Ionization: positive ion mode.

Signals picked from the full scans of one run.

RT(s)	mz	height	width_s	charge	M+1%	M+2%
269	611.159	8.0e1	6	-	-	-
269	736.740	6.0e1	4	3	125	-
269	209.084	2.7e1	3	-	-	-
270	593.148	7.4e1	5	-	-	-
270	783.199	2.8e1	3	-	-	-
270	536.229	8.3e1	4	-	-	-
271	403.161	2.1e1	4	-	-	-
271	705.133	3.2e1	4	-	-	-
272	715.133	5.6e1	3	-	-	-
272	141.961	3.0e1	46	-	-	-
272	332.215	7.8e1	4	-	-	-
273	597.175	7.1e1	8	-	-	-
273	449.113	2.0e1	4	-	-	-
273	594.175	3.6e1	3	-	-	-
273	637.177	3.5e1	3	-	-	-
273	436.130	3.0e1	4	-	-	-
274	455.095	7.8e1	3	-	-	-
274	887.205	3.0e1	2	-	-	-
275	423.127	5.5e1	4	-	-	-
275	610.186	4.1e1	5	-	-	-
275	497.218	3.0e1	2	-	-	-
275	158.962	8.0e1	23	-	-	-
276	111.019	3.7e1	13	-	-	-
276	128.951	3.6e1	12	-	-	-
276	302.206	3.6e1	3	-	-	-
276	632.334	3.5e1	3	-	-	-
276	756.322	4.3e1	8	-	-	-
276	462.266	4.0e1	3	-	-	-
276	143.119	2.1e1	3	-	-	-
278	356.229	5.6e1	3	-	-	-
278	128.955	2.8e1	6	-	-	-
278	607.167	2.5e1	9	-	-	-
278	163.135	4.7e1	3	-	-	-
278	206.082	2.2e1	3	-	-	-
279	639.158	8.0e1	4	-	-	-
279	193.089	3.5e1	3	-	-	-
280	137.060	8.1e1	3	-	-	-
280	559.161	6.4e1	4	-	-	-
280	855.189	2.6e1	2	-	-	-
281	569.192	2.8e1	3	-	-	-
281	540.240	6.9e1	4	-	-	-
281	423.128	4.4e1	6	-	-	-
281	289.985	3.3e1	4	-	-	-
281	614.036	2.2e1	3	-	-	-
282	360.163	6.3e1	3	-	-	-
282	332.158	5.6e1	2	-	-	-
282	287.126	4.3e1	2	-	-	-
282	857.196	3.8e1	3	-	-	-
282	229.974	2.1e1	3	-	-	-
282	313.145	6.6e1	2	-	-	-
282	318.180	3.4e1	3	-	-	-
283	141.957	2.7e1	5	-	-	-
283	445.116	6.3e1	4	-	-	-
284	445.107	5.8e1	3	-	-	-
285	831.241	5.2e1	3	-	-	-
285	625.183	8.0e1	6	-	-	-
285	597.185	2.8e1	7	-	-	-
285	735.895	2.3e1	5	2	107	-
286	344.255	4.4e1	3	-	-	-
286	756.319	2.8e1	3	-	-	-
287	478.109	4.9e1	3	-	-	-
288	111.019	3.1e1	10	-	-	-
288	597.170	2.5e1	7	-	-	-
288	186.959	2.2e1	6	-	-	-
289	113.965	4.5e1	26	-	-	-
289	130.969	4.4e1	12	-	-	-
290	207.066	6.4e1	3	-	-	-
290	758.021	6.2e1	2	3	132	-
290	165.055	7.2e1	3	-	-	-
290	375.005	6.3e1	3	-	-	-
290	303.052	4.1e1	3	-	-	-
290	839.164	3.6e1	2	-	-	-
290	334.983	3.0e1	2	-	-	-
291	1601.423	5.0e1	2	-	-	-
291	1625.368	3.7e1	3	1	79	-
291	815.199	3.3e1	3	-	-	-
291	195.065	2.4e1	2	-	-	-
291	1074.161	2.3e1	2	-	-	-
292	1571.438	8.8e1	3	1	95	47
292	1534.387	4.8e1	3	-	-	-
292	855.144	3.8e1	4	-	-	-
292	1481.408	3.6e1	3	-	-	-
292	1593.420	2.9e1	3	-	-	-
292	1567.350	2.4e1	3	-	-	-
292	795.141	7.8e1	5	-	-	-
292	177.054	7.5e1	6	-	-	-
292	1594.355	6.6e1	5	1	130	-
292	1263.337	4.9e1	3	-	-	-
292	1264.358	3.1e1	2	-	-	-
292	1233.334	2.9e1	3	-	-	-
292	1293.343	2.4e1	4	-	-	-
292	797.137	2.0e1	4	-	-	-
293	624.275	8.0e1	5	1	36	-
293	1564.356	7.7e1	4	1	98	-
293	809.163	4.8e1	6	1	42	-
293	770.389	4.5e1	6	-	-	-
293	783.169	4.0e1	4	-	-	-
293	1566.381	2.9e1	4	-	-	-
293	813.174	2.2e1	5	-	-	-
293	798.170	4.1e1	3	2	54	-
293	649.082	3.8e1	4	-	-	-
294	785.192	5.4e1	4	-	-	-
294	648.077	4.9e1	3	-	-	-
294	413.064	3.6e1	3	1	42	-
294	914.120	2.2e1	3	-	-	-
294	625.178	5.9e1	5	-	-	-
294	946.289	4.4e1	2	-	-	-
294	547.133	2.6e1	3	-	-	-
295	677.172	6.4e1	4	-	-	-
295	348.078	3.3e1	3	-	-	-
295	641.184	2.7e1	4	-	-	-
296	463.122	7.7e1	4	-	-	-
296	175.147	6.8e1	4	-	-	-
296	596.287	6.3e1	3	1	52	-
296	321.060	4.3e1	3	-	-	-
296	225.075	2.8e1	4	-	-	-
296	706.309	2.3e1	4	-	-	-
296	141.957	2.1e1	5	-	-	-
297	389.138	6.8e1	4	-	-	-
297	607.179	2.8e1	5	-	-	-
297	207.069	6.2e1	4	-	-	-
297	568.163	4.5e1	3	-	-	-
297	607.163	2.4e1	6	-	-	-
298	219.097	2.4e1	3	-	-	-
298	355.118	8.5e1	5	-	-	-
298	578.168	7.4e1	5	-	-	-
298	401.157	6.9e1	2	-	-	-
298	596.175	6.2e1	11	1	30	-
299	624.282	7.4e1	10	-	-	-
299	158.963	6.8e1	8	-	-	-
300	449.109	2.1e1	4	-	-	-
301	595.283	3.0e1	5	-	-	-
301	438.105	8.5e1	3	1	31	-
302	569.815	8.1e1	4	-	-	-
302	661.175	7.8e1	4	-	-	-
302	515.187	6.3e1	3	-	-	-
303	331.082	5.2e1	5	-	-	-
303	186.959	2.6e1	11	-	-	-
304	463.126	3.7e1	3	-	-	-
305	599.142	5.1e1	4	-	-	-
305	559.149	4.3e1	3	-	-	-
305	531.111	2.1e1	3	-	-	-
307	463.152	5.3e1	2	-	-	-
307	442.229	4.3e1	4	-	-	-
307	127.040	3.2e1	3	-	-	-
307	763.190	7.4e1	4	-	-	-
307	838.738	3.4e1	4	-	-	-
307	756.197	1.9e1	3	-	-	-
308	552.255	8.1e1	5	-	-	-
308	795.127	4.4e1	3	-	-	-
308	569.191	6.9e1	3	-	-	-
308	191.145	5.3e1	4	-	-	-
309	133.101	4.7e1	3	-	-	-
309	209.160	3.7e1	4	-	-	-
310	824.127	2.5e1	4	-	-	-
310	469.137	3.9e1	3	-	-	-
310	111.019	3.7e1	23	-	-	-
311	793.198	4.5e1	4	-	-	-
311	799.176	7.6e1	4	-	-	-
311	588.326	5.8e1	4	-	-	-
311	655.183	5.7e1	6	-	-	-
311	336.186	3.7e1	4	-	-	-
311	610.302	3.2e1	4	-	-	-
312	607.172	7.6e1	3	1	29	-
312	128.952	4.1e1	6	-	-	-
312	477.282	7.4e1	2	-	-	-
312	271.062	6.4e1	3	-	-	-
312	297.222	5.5e1	3	-	-	-
312	311.131	3.2e1	3	-	-	-
313	315.234	4.6e1	2	-	-	-
313	535.287	3.1e1	3	-	-	-
313	656.198	2.7e1	5	-	-	-
313	341.136	4.2e1	4	-	-	-
313	543.180	2.3e1	4	-	-	-
314	351.076	4.9e1	2	-	-	-
314	449.111	4.3e1	4	-	-	-
314	327.128	2.5e1	4	-	-	-
314	550.233	5.0e1	5	-	-	-
314	625.190	3.1e1	5	-	-	-
315	761.257	4.3e1	4	-	-	-
315	777.258	2.4e1	3	-	-	-
315	123.044	2.3e1	3	-	-	-
315	639.198	2.1e1	3	-	-	-
315	401.159	5.8e1	5	-	-	-
316	891.187	3.8e1	2	-	-	-
317	588.079	8.1e1	5	-	-	-
318	1477.389	8.7e1	3	-	-	-
318	771.225	6.2e1	4	-	-	-
318	1499.373	6.1e1	4	-	-	-
318	469.046	4.1e1	8	-	-	-
318	636.041	2.2e1	4	-	-	-
318	493.665	7.9e1	2	-	-	-
318	1241.397	6.7e1	2	1	73	-
318	1530.304	6.4e1	3	1	135	-
318	496.688	5.1e1	3	-	-	-
318	1969.517	4.9e1	3	-	-	-
318	983.253	4.6e1	3	-	-	-
318	1970.015	4.3e1	3	-	-	-
318	1501.352	2.9e1	2	-	-	-
318	1249.322	2.5e1	4	-	-	-
